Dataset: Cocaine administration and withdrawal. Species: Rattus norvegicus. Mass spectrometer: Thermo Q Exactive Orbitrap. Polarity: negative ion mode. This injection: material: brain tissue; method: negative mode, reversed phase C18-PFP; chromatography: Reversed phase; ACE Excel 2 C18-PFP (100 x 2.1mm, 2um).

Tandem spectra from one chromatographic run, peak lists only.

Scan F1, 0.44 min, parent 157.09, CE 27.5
97.06 = 1
111.90 = 2
113.04 = 7
115.06 = 1
127.07 = 1
128.39 = 1
129.01 = 1
139.04 = 4
157.01 = 100

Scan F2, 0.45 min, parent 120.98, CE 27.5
76.89 = 4
120.92 = 100

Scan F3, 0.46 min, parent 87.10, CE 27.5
86.26 = 6
86.94 = 100

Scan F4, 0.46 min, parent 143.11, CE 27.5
96.87 = 1
99.02 = 4
125.05 = 4
143.03 = 100

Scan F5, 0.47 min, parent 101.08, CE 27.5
57.00 = 2
100.94 = 100

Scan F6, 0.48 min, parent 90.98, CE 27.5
58.89 = 5
70.82 = 4
89.02 = 1
91.03 = 100

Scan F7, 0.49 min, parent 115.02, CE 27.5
70.85 = 1
96.91 = 1
114.92 = 100

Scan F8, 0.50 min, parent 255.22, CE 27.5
88.90 = 3
134.06 = 3
154.94 = 2
179.85 = 3
197.07 = 4
209.15 = 9
211.26 = 10
219.25 = 4
221.13 = 4
225.11 = 2
233.41 = 4
234.83 = 4
235.94 = 4
236.87 = 100
237.77 = 11
238.60 = 3
242.50 = 8
245.38 = 3
246.03 = 4
246.83 = 2
255.12 = 26

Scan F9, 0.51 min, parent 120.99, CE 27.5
76.95 = 6
93.02 = 1
120.91 = 100

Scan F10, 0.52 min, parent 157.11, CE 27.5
70.98 = 2
95.02 = 1
110.99 = 1
113.01 = 11
127.11 = 1
139.03 = 4
157.02 = 100

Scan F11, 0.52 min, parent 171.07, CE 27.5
71.70 = 2
82.97 = 2
84.81 = 2
86.14 = 1
100.91 = 2
106.16 = 2
109.07 = 5
124.22 = 1
126.08 = 7
127.11 = 52
127.91 = 1
130.89 = 2
143.10 = 1
152.12 = 4
153.02 = 17
171.03 = 100

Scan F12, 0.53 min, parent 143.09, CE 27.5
84.99 = 1
87.05 = 1
97.06 = 1
98.88 = 5
100.04 = 1
113.01 = 1
114.00 = 1
114.91 = 2
123.02 = 4
125.04 = 3
143.07 = 100

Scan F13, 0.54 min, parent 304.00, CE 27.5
112.99 = 7
146.00 = 16
156.95 = 54
216.03 = 3
241.97 = 14
285.23 = 10
286.04 = 100

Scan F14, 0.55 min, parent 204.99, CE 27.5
124.83 = 100
161.12 = 2
168.94 = 2
187.00 = 81

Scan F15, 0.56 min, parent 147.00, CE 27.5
128.97 = 100
146.97 = 7

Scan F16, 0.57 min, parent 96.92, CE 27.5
78.97 = 1
96.98 = 100

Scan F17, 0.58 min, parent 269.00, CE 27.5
96.90 = 3
171.04 = 100
251.02 = 4

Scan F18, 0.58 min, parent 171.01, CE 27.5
78.86 = 100
153.02 = 3
171.00 = 3

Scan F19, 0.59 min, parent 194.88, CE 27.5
96.87 = 3
176.97 = 100

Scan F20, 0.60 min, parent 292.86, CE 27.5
195.01 = 100

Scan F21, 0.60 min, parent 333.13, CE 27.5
152.90 = 100
153.98 = 3
171.03 = 3
240.97 = 61
241.97 = 4

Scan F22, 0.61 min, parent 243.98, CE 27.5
96.86 = 16
145.99 = 100
181.90 = 11
199.13 = 3
199.78 = 8

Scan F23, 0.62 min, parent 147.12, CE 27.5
102.00 = 6
127.98 = 100
129.03 = 5
147.08 = 5

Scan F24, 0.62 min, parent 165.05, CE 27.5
74.99 = 7
85.03 = 3
98.95 = 3
128.89 = 36
146.90 = 100
165.03 = 10

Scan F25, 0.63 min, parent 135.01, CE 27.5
74.96 = 12
88.98 = 2
91.00 = 2
117.00 = 27
134.94 = 100

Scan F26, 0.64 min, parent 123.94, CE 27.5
124.04 = 100

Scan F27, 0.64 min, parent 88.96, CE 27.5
88.20 = 17
89.12 = 100

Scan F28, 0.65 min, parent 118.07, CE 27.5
73.01 = 1
73.93 = 7
117.99 = 100

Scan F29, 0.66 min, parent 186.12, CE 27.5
88.93 = 7
89.93 = 7
91.05 = 15
91.98 = 26
92.93 = 25
94.02 = 7
103.96 = 8
110.95 = 8
114.92 = 5
116.01 = 18
117.20 = 13
118.08 = 9
121.93 = 16
122.97 = 18
124.07 = 54
124.92 = 11
135.03 = 12
135.93 = 9
141.01 = 5
145.95 = 15
146.95 = 44
148.02 = 58
149.09 = 15
153.95 = 8
154.97 = 8
166.07 = 47
166.98 = 100
168.05 = 53

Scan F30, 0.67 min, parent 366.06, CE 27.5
113.06 = 3
118.94 = 4
143.03 = 6
161.02 = 5
178.96 = 100
180.00 = 4
184.06 = 5
184.99 = 23
186.00 = 30
213.93 = 2
216.20 = 2
246.16 = 4
274.95 = 3
276.08 = 9
280.94 = 3
282.01 = 3
304.90 = 3
305.94 = 5
310.94 = 2
320.76 = 4
321.78 = 2

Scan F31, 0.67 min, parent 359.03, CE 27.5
143.00 = 3
171.10 = 4
173.05 = 6
179.13 = 22
185.97 = 3
220.99 = 34
236.86 = 11
239.05 = 13
242.13 = 15
246.78 = 3
248.07 = 5
268.97 = 12
272.02 = 5
272.89 = 43
273.95 = 100
275.02 = 28
276.00 = 6
284.75 = 10
288.99 = 13
290.01 = 5
297.04 = 9
298.53 = 3
301.81 = 4
304.09 = 4
314.09 = 4
314.96 = 13
328.77 = 4
340.89 = 6

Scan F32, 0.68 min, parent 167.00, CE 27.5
122.94 = 1
123.97 = 36
166.92 = 100

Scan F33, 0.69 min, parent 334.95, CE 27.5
166.89 = 100

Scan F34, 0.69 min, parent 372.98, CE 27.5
166.92 = 100

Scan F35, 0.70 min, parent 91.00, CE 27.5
59.13 = 2
71.03 = 3
89.06 = 4
91.07 = 100

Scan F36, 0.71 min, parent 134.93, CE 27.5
90.97 = 100
134.98 = 6

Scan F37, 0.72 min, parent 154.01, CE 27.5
93.00 = 1
107.94 = 1
109.03 = 2
110.02 = 1
117.92 = 1
135.98 = 19
137.02 = 19
154.00 = 100

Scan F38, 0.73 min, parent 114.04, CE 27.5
114.07 = 100

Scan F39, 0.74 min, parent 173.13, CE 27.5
130.98 = 100
155.96 = 10

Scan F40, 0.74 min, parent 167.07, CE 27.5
106.92 = 3
123.95 = 50
125.01 = 1
166.92 = 100

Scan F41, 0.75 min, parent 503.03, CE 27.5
161.02 = 9
178.94 = 16
221.03 = 25
262.40 = 4
263.02 = 11
280.86 = 32
323.16 = 5
340.42 = 2
341.04 = 13
400.81 = 3
424.96 = 100
442.96 = 8
467.07 = 3
484.87 = 71

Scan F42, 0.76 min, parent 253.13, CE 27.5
86.97 = 5
88.99 = 26
91.01 = 13
100.95 = 35
106.69 = 3
113.02 = 26
118.94 = 34
124.95 = 3
130.95 = 13
142.96 = 39
149.05 = 7
150.91 = 12
160.93 = 52
178.98 = 100

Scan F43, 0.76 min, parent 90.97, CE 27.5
59.02 = 2
70.92 = 3
88.97 = 2
91.06 = 100

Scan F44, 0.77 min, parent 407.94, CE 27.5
153.99 = 100

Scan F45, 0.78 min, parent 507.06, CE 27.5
253.13 = 100

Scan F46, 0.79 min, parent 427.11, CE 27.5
131.03 = 5
173.02 = 100

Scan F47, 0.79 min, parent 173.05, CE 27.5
130.99 = 100
154.96 = 3
173.00 = 15

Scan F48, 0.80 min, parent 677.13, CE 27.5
221.11 = 5
281.15 = 3
323.07 = 4
341.07 = 42
383.21 = 3
425.02 = 16
442.99 = 2
485.10 = 4
503.08 = 100

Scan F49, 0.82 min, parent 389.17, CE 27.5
165.05 = 49
285.06 = 39
328.02 = 17
329.02 = 2
345.06 = 2
372.02 = 100

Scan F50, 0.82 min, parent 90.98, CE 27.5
58.97 = 6
70.90 = 9
88.88 = 4
90.97 = 100

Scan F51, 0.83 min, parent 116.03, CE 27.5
115.18 = 3
116.11 = 100
